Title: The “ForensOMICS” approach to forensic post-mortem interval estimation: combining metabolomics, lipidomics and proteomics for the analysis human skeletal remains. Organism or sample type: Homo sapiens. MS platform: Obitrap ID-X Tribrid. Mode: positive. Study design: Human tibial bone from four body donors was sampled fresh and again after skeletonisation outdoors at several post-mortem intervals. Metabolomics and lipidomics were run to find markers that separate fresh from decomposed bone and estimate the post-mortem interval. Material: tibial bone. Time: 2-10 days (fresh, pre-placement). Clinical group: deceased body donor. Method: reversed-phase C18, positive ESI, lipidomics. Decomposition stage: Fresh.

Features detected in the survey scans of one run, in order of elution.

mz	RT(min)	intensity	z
856.7036	9.38	1.8e6	1
862.7132	9.38	1.5e6	1
1016.8113	9.38	1.2e6	-
651.4562	9.38	1.2e6	-
539.3847	9.38	1.1e6	-
491.8764	9.38	1.0e6	-
524.7092	9.38	9.9e5	-
819.5111	9.38	9.1e5	-
859.1034	9.38	8.1e5	-
839.6761	9.38	7.1e5	-
596.5103	9.38	6.7e5	-
509.6995	9.38	6.6e5	-
645.4977	9.38	6.6e5	-
779.0491	9.38	6.4e5	-
726.6248	9.38	6.3e5	-
708.5123	9.38	6.3e5	-
1019.8283	9.38	6.2e5	-
783.6907	9.38	6.1e5	-
923.6383	9.39	2.0e6	-
829.6531	9.39	1.1e6	-
884.7365	9.39	1.1e6	-
597.7515	9.39	8.9e5	-
881.1163	9.39	8.1e5	-
1012.7839	9.39	7.7e5	-
756.6321	9.40	5.7e5	-
735.0234	9.41	9.8e5	-
1038.7781	9.41	9.0e5	-
909.6229	9.41	8.8e5	2
989.6777	9.41	8.5e5	-
537.6770	9.41	8.2e5	-
637.1152	9.41	7.7e5	-
577.3672	9.41	6.0e5	-
985.7673	9.43	1.3e6	-
983.8285	9.43	9.5e5	-
1011.7834	9.43	6.0e5	-
787.6446	9.44	1.1e6	-
959.7526	9.44	8.0e5	-
668.9844	9.44	7.2e5	-
796.6951	9.45	1.8e6	-
775.6440	9.45	7.6e5	-
